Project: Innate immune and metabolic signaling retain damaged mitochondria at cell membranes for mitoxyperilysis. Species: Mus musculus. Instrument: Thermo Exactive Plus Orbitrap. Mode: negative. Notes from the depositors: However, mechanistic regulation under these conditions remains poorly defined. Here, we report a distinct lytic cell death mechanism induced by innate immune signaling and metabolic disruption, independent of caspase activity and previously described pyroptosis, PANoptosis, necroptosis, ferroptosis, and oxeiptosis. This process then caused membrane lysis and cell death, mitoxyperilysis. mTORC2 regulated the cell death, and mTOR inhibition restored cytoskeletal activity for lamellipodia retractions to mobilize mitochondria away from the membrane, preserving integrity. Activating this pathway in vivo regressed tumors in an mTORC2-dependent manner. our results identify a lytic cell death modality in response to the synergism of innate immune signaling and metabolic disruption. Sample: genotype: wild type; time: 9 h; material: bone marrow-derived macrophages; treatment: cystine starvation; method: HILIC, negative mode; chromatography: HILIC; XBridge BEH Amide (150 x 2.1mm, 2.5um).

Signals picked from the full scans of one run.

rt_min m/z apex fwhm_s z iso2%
17.32 75.0084 9.7e4 50 - -
17.32 456.0080 8.3e4 37 - -
17.32 140.9875 7.4e4 34 - -
17.32 66.9162 7.3e4 145 - -
17.32 98.0248 6.5e4 16 - -
17.36 532.0430 7.6e5 16 - -
17.36 323.0837 4.5e5 7 - -
17.36 176.0096 4.4e5 21 - -
17.36 778.0563 4.3e5 11 - -
17.36 450.0404 3.3e5 16 - -
17.36 510.0613 3.3e5 14 - -
17.36 422.0185 2.4e5 16 - -
17.36 860.0612 1.9e5 18 - -
17.36 347.0532 1.7e5 14 - -
17.36 880.5504 9.3e4 39 - -
17.36 305.1630 6.7e4 37 - -
17.40 524.1588 1.0e6 14 1 -
17.40 385.0730 1.0e6 11 - -
17.40 418.1119 7.7e5 11 - -
17.40 606.1631 6.7e5 9 - -
17.40 216.0988 5.8e5 7 - -
17.40 328.1126 5.2e5 9 - -
17.40 445.0937 4.1e5 9 - -
17.40 467.0754 2.8e5 14 - -
17.40 113.0244 2.8e5 7 - -
17.40 119.0350 2.1e5 18 - -
17.40 71.0134 1.8e5 21 - -
17.40 231.9913 1.6e5 21 - -
17.40 756.5447 9.4e4 21 2 -
17.40 345.0154 8.3e4 16 - -
17.44 826.0707 1.0e6 14 1 -
17.44 445.1575 8.8e5 7 - -
17.44 229.0805 6.5e5 11 - -
17.44 501.1930 5.2e5 11 - -
17.44 320.1726 2.8e5 9 - -
17.44 140.0090 2.0e5 46 - -
17.44 420.1091 2.0e5 11 - -
17.44 255.2327 1.9e5 21 - -
17.44 178.0067 1.6e5 11 - -
17.44 215.0100 8.3e4 48 - -
17.48 324.0935 7.9e5 9 - -
17.48 215.0650 6.5e5 11 - -
17.48 140.9995 4.0e5 25 - -
17.48 140.9730 3.8e5 23 - -
17.48 116.0353 3.7e5 9 - -
17.48 141.0358 2.6e5 16 - -
17.48 800.0526 2.5e5 30 - -
17.48 121.0296 2.1e5 25 - -
17.48 99.0064 1.9e5 18 - -
17.48 429.0623 1.7e5 18 - -
17.48 141.0515 1.4e5 32 - -
17.48 543.0765 9.2e4 11 - -
17.52 894.0596 1.0e6 11 1 -
17.52 101.0244 2.7e5 25 - -
17.52 624.0036 2.5e5 11 - -
17.52 417.0479 2.3e5 9 - -
17.52 865.0330 1.7e5 23 - -
17.52 304.9671 1.4e5 16 - -
17.52 642.9921 7.6e4 14 - -
17.52 128.0048 6.7e4 11 - -
17.55 243.0596 9.2e5 9 - -
17.55 161.0568 9.1e5 14 - -
17.55 184.0591 3.9e5 7 - -
17.55 134.0472 3.3e5 28 - -
17.55 756.0436 3.1e5 25 1 -
17.55 233.1546 1.9e5 18 - -
17.55 155.0016 9.3e4 28 - -
17.55 784.0311 7.7e4 18 - -
17.59 141.0609 3.0e5 57 - -
17.59 131.0463 2.3e5 9 - -
17.59 418.1710 2.3e5 7 - -
17.59 868.0269 1.6e5 21 - -
17.59 63.1686 4.7e4 16 - -
17.63 355.0735 1.1e6 9 - -
17.63 437.0762 1.0e6 7 - -
17.63 324.0319 7.3e5 21 - -
17.63 255.1097 6.2e5 9 - -
17.63 361.9958 3.7e5 7 - -
17.63 245.1141 2.2e5 16 - -
17.63 102.0560 2.2e5 12 - -
17.63 408.1623 1.8e5 12 - -
17.63 386.0166 1.7e5 14 - -
17.63 140.9698 8.4e4 41 - -
17.67 427.0134 1.0e6 21 1 -
17.67 824.0550 7.7e5 7 - -
17.67 228.0490 6.9e5 9 - -
17.67 695.0074 5.7e5 18 - -
17.67 613.0036 5.1e5 16 - -
17.67 141.0349 5.0e5 21 - -
17.67 859.0148 2.8e5 16 - -
17.67 591.0200 2.4e5 9 - -
17.71 91.6330 7.5e5 55 - -
17.71 314.0968 6.5e5 12 - -
17.71 530.9981 3.9e5 18 - -
17.71 405.0316 3.4e5 23 - -
17.71 828.0290 2.8e5 11 - -
17.71 478.1029 2.5e5 9 - -
17.71 642.1098 2.4e5 14 - -
17.71 746.0242 1.7e5 16 - -
17.71 649.0110 1.5e5 23 - -
17.71 779.0553 1.4e5 9 - -
17.71 448.9952 8.1e4 11 - -
17.75 164.0388 4.5e5 21 - -
17.75 777.0109 4.1e5 21 - -
17.75 234.9757 7.3e4 14 - -
17.75 325.0332 7.3e4 18 - -
17.75 664.0203 6.7e4 9 - -
17.78 246.0416 6.9e5 21 - -
17.78 890.1419 6.7e5 9 - -
17.78 509.0155 4.9e5 21 - -
17.78 374.0143 2.7e5 25 - -
17.78 97.0268 1.8e5 32 - -
17.78 485.0031 1.8e5 21 - -
17.78 368.1915 1.7e5 14 - -
17.78 346.0140 1.7e5 14 - -
17.78 140.9923 1.1e5 37 - -
17.78 85.0292 5.7e4 28 - -
17.82 309.0678 1.0e6 14 1 -
17.82 662.0505 8.5e5 9 - -
17.82 637.0817 8.2e5 18 - -
17.82 451.0245 6.1e5 9 - -
17.82 801.0897 5.2e5 16 - -
17.82 719.0856 4.8e5 14 - -
17.82 91.6326 4.6e5 55 - -
17.82 555.0106 3.7e5 11 - -
17.82 719.0176 3.4e5 11 - -
17.82 563.1508 3.4e5 9 - -
17.82 637.0143 3.0e5 11 - -
17.82 450.0405 2.7e5 21 - -
17.82 265.0746 2.0e5 34 - -
17.82 127.9966 1.9e5 37 - -
17.82 797.5468 1.7e5 28 - -
17.82 826.5205 1.5e5 11 - -
17.82 72.3213 1.4e5 124 - -
17.82 141.0404 1.2e5 46 - -
17.82 368.0375 6.5e4 30 - -
17.86 369.0219 9.8e5 14 - -
17.86 231.0985 5.9e5 11 - -
17.86 127.0513 5.2e5 14 - -
17.86 140.9996 4.4e5 9 - -
17.86 510.0616 4.2e5 16 - -
17.86 614.0488 4.0e5 18 - -
17.86 778.0569 3.6e5 11 - -
17.86 342.9790 3.4e5 25 - -
17.86 211.0013 3.3e5 14 - -
17.86 674.4580 3.1e5 18 - -
17.86 171.0065 3.0e5 16 - -
17.86 567.0068 2.9e5 21 - -
17.86 133.0143 2.1e5 16 - -
17.86 473.0067 1.7e5 16 - -
17.86 220.8997 1.5e5 9 - -
17.86 390.0006 1.2e5 21 - -
17.86 577.0596 7.1e4 9 - -
17.86 87.0085 6.2e4 14 - -
17.90 236.0152 8.5e5 9 - -
17.90 588.9050 8.4e5 11 - -
17.90 670.9090 7.3e5 11 - -
17.90 756.0023 7.2e5 30 - -
17.90 837.9649 5.8e5 11 - -
17.90 591.9506 5.6e5 11 2 -
17.90 755.9604 5.5e5 16 2 -
17.90 260.8921 5.4e5 11 - -
17.90 242.9650 4.7e5 21 - -
17.90 320.9136 4.7e5 11 - -
17.90 468.9457 4.4e5 18 - -
17.90 774.8965 4.3e5 14 - -
17.90 728.0351 3.6e5 11 - -
17.90 856.9009 3.5e5 14 - -
17.90 160.9622 3.4e5 14 - -
17.90 621.9621 3.3e5 14 - -
17.90 564.0280 3.3e5 11 - -
17.90 118.9516 3.2e5 11 - -
17.90 580.9601 3.2e5 12 - -
17.90 247.9710 3.0e5 7 - -
17.90 752.9147 2.8e5 14 - -
17.90 258.9130 2.7e5 11 - -
17.90 402.9165 2.6e5 11 - -
17.90 539.9571 2.4e5 9 - -
17.90 422.9193 2.3e5 14 - -
17.90 298.9315 2.2e5 14 - -
17.90 504.9219 1.8e5 16 - -
17.90 350.9452 1.4e5 12 - -
17.94 311.0146 6.7e5 12 - -
17.94 797.0057 6.5e5 32 - -
17.94 415.0000 5.2e5 14 - -
17.94 497.0029 4.1e5 12 - -
17.94 82.0031 4.1e5 39 - -
17.94 579.0063 4.1e5 12 - -
17.94 268.1049 3.7e5 9 - -
17.94 715.4596 3.0e5 14 - -
17.94 879.5093 2.8e5 21 - -
17.94 673.9983 2.6e5 30 - -
17.94 340.9164 2.5e5 11 - -
17.94 879.4673 2.5e5 16 2 -
17.94 662.9641 2.0e5 11 - -
17.94 797.4637 2.0e5 14 - -
17.94 633.4549 1.8e5 14 - -
17.94 216.9284 1.8e5 12 - -
17.94 432.9483 1.1e5 9 - -
17.97 710.0617 9.8e5 9 - -
17.97 732.0437 9.1e5 9 - -
17.97 282.0383 8.0e5 9 - -
17.97 814.0471 7.6e5 9 - -
17.97 298.1019 7.1e5 9 - -
17.97 879.0082 6.6e5 30 1 -
17.97 606.0742 5.6e5 9 - -
17.97 650.0398 4.7e5 9 - -
17.97 409.9820 4.0e5 14 - -
17.97 161.9940 3.8e5 11 - -
17.97 491.9849 3.7e5 16 - -
17.97 661.0106 3.1e5 9 - -
17.97 327.9793 2.9e5 11 - -
17.97 655.9928 2.8e5 12 - -
17.97 573.9884 2.7e5 16 - -
17.97 641.4967 2.7e5 9 - -
17.97 756.5036 2.6e5 18 - -
17.97 124.0016 2.5e5 34 - -
17.97 682.4995 2.4e5 9 - -
17.97 111.0201 2.3e5 16 - -
17.97 223.9942 1.9e5 9 - -
17.97 141.0409 1.6e5 65 - -
17.97 236.9992 1.4e5 12 - -
17.97 677.9760 7.4e4 9 - -
18.01 842.0672 7.5e5 21 1 -
18.01 259.1046 7.5e5 7 - -
18.01 247.0933 3.4e5 9 - -
18.01 586.1949 2.0e5 16 - -
18.01 386.9435 1.9e5 14 - -
18.01 403.0003 1.4e5 28 - -
18.01 140.9831 1.4e5 28 - -
18.01 268.9419 1.4e5 23 - -
18.01 305.1631 5.7e4 72 - -
18.05 706.0695 9.5e5 9 - -
18.05 241.0942 8.6e5 9 - -
18.05 340.1854 7.1e5 21 1 -
18.05 422.1884 3.4e5 14 - -
18.05 715.5010 2.8e5 18 - -
18.05 504.1910 2.7e5 11 - -
18.05 323.0972 1.9e5 9 - -
18.05 245.0755 1.5e5 11 - -
18.05 80.9251 1.3e5 129 - -
18.09 624.0654 1.0e6 9 - -
18.09 258.1820 7.5e5 16 - -
18.09 788.0741 6.5e5 9 - -
18.09 300.0492 3.3e5 14 - -
18.09 143.1078 1.7e5 74 - -
18.09 825.9795 7.7e4 18 - -
18.09 656.9979 7.4e4 27 - -
18.09 140.9798 7.0e4 28 - -
18.13 838.0062 7.5e5 32 - -
18.13 459.0585 6.2e5 16 - -
18.13 541.0608 5.4e5 14 - -
18.13 377.0555 4.8e5 18 - -
18.13 295.0524 4.4e5 14 - -
18.13 140.9992 3.9e5 28 - -
18.13 705.0709 3.4e5 16 - -
18.13 140.9730 2.6e5 28 - -
18.13 171.1028 7.2e4 14 - -
18.13 62.1868 5.5e4 25 - -
18.17 717.1270 1.0e6 9 - -
18.17 635.1234 8.6e5 9 - -
18.17 799.1312 4.6e5 9 - -
18.17 140.9990 3.7e5 11 - -
18.17 141.0611 2.9e5 44 - -
18.17 787.0743 2.7e5 9 - -
18.17 620.0247 2.3e5 21 - -
18.17 869.0775 1.3e5 11 - -
18.17 63.1686 5.5e4 11 - -
18.17 67.6220 4.9e4 39 - -
18.21 284.0863 7.3e5 14 - -
18.21 282.1208 5.6e5 9 - -
18.21 623.0665 3.6e5 16 - -
18.21 155.0326 2.8e5 58 - -
18.21 456.0166 2.7e5 18 - -
18.21 374.0142 1.5e5 21 - -
18.21 882.0572 6.7e4 16 - -
18.21 171.1391 6.2e4 18 - -
18.21 113.0357 4.9e4 14 - -
18.24 879.5505 4.7e5 18 - -
18.24 838.5083 3.2e5 32 - -
18.24 131.0827 2.2e5 9 - -
18.24 756.0443 1.7e5 23 - -
18.24 140.0087 1.6e5 25 - -
18.24 292.0106 1.4e5 32 - -
18.24 577.5504 1.3e5 28 - -
18.24 387.1067 6.9e4 23 - -
18.28 211.0337 3.8e5 9 - -
18.28 293.0368 3.2e5 9 - -
18.28 375.0398 2.9e5 9 - -
18.28 256.0915 1.8e5 11 - -
18.28 144.0246 1.8e5 21 - -
18.28 133.0142 1.5e5 18 - -
18.28 140.9878 1.2e5 56 - -
18.32 241.0118 8.8e5 9 - -
18.32 255.0596 6.3e5 11 - -
18.32 337.0628 6.3e5 11 - -
18.32 202.9410 6.1e5 9 - -
18.32 773.0215 5.8e5 11 - -
18.32 855.0252 5.3e5 11 - -
18.32 506.8912 4.3e5 9 - -
18.32 342.8857 4.2e5 9 - -
18.32 868.0122 4.0e5 9 - -
18.32 609.0111 3.7e5 9 - -
18.32 745.0039 3.6e5 9 - -
18.32 260.8826 3.3e5 9 - -
18.32 323.0148 3.2e5 11 - -
18.32 703.9616 3.2e5 9 - -
18.32 621.9584 2.9e5 9 - -
18.32 501.0688 2.8e5 11 - -
18.32 665.0758 2.7e5 7 - -
18.32 704.0035 2.6e5 11 - -
18.32 508.0321 2.4e5 14 - -
18.32 590.0363 2.3e5 14 - -
18.32 539.9528 2.3e5 11 - -
18.32 580.9559 2.2e5 11 - -
18.32 404.0476 2.2e5 16 - -
18.32 583.0724 2.0e5 11 - -
18.32 662.9595 2.0e5 9 - -
18.32 185.1118 1.9e5 23 - -
18.32 796.0254 1.4e5 14 - -
18.36 540.0532 8.8e5 9 - -
18.36 726.0441 6.9e5 9 - -
18.36 424.8890 5.9e5 11 - -
18.36 419.0660 4.4e5 11 - -
18.36 827.0087 3.8e5 7 2 -
18.36 562.0348 3.7e5 14 - -
18.36 158.0254 3.5e5 9 - -
18.36 140.9831 1.6e5 28 - -
18.36 373.1918 1.4e5 14 - -
18.36 530.0064 7.7e4 49 - -
18.36 113.0245 5.4e4 21 - -
18.40 652.0248 8.1e5 12 - -
18.40 570.0212 7.3e5 14 - -
18.40 341.1090 7.3e5 21 - -
18.40 466.0355 6.8e5 14 - -
18.40 734.0290 5.5e5 14 - -
18.40 161.0568 5.2e5 9 - -
18.40 237.0913 4.2e5 16 - -
18.40 243.0597 3.9e5 12 - -
18.40 548.0380 3.9e5 12 - -
18.40 816.0324 3.4e5 12 - -
18.40 303.0696 3.2e5 21 - -
18.40 272.1726 3.0e5 12 - -
18.40 488.0169 2.7e5 14 - -
18.40 426.0221 2.6e5 28 - -
18.40 307.1024 2.4e5 7 - -
18.40 221.0666 2.2e5 23 - -
18.40 448.0040 2.0e5 19 - -
18.40 423.1120 2.0e5 19 - -
18.40 847.5426 1.9e5 14 - -
18.40 87.0085 1.7e5 12 - -
18.40 354.1758 1.5e5 12 - -
18.43 396.0164 8.4e5 9 - -
18.43 225.0991 7.7e5 9 - -
18.43 664.0088 7.4e5 9 - -
18.43 253.9922 4.5e5 12 - -
18.43 478.0192 4.0e5 7 - -
18.43 828.0156 3.1e5 9 - -
18.43 483.1328 3.1e5 16 - -
18.43 898.0369 2.1e5 9 - -
18.43 215.0328 1.3e5 9 - -
18.43 612.0116 9.6e4 28 - -
18.43 93.0345 5.9e4 58 - -
18.47 582.0051 1.0e6 9 - -
18.47 335.9955 5.8e5 9 - -
18.47 746.0127 4.8e5 12 - -
18.47 88.0402 3.4e5 12 - -
18.47 260.0885 3.3e5 9 - -
18.47 765.5378 1.7e5 14 - -
18.47 879.5093 1.6e5 16 - -
18.47 112.0516 1.5e5 16 - -
18.47 159.0299 1.4e5 16 - -
18.47 101.0244 1.2e5 25 - -
18.47 261.9790 4.2e4 19 - -
18.51 692.9758 5.0e5 38 - -
18.51 867.5249 1.5e5 40 - -
18.51 281.0877 1.5e5 16 - -
18.51 141.0442 1.3e5 30 - -
18.51 342.1126 1.1e5 16 - -
18.51 141.0405 9.7e4 75 - -
18.51 450.0402 6.9e4 19 - -
18.51 505.7684 5.3e4 14 - -
18.55 304.5250 4.7e5 7 - -
18.55 632.0406 3.8e5 9 - -
18.55 219.0625 2.1e5 19 - -
18.55 319.0388 1.7e5 12 - -
18.55 744.0150 1.5e5 23 - -
18.55 865.0343 1.3e5 23 - -
18.55 756.5036 1.3e5 12 - -
18.55 63.1686 4.5e4 38 - -
18.59 203.0673 3.2e5 9 - -
18.59 289.0327 2.4e5 12 - -
18.59 143.9916 2.0e5 14 - -
18.59 673.9974 1.3e5 14 - -
18.59 511.0174 6.3e4 16 - -
18.59 786.0211 5.6e4 16 - -
18.63 259.0222 3.4e5 21 - -
18.63 402.9944 2.5e5 12 - -
18.63 867.0242 2.1e5 28 - -
18.63 424.9771 1.4e5 9 - -
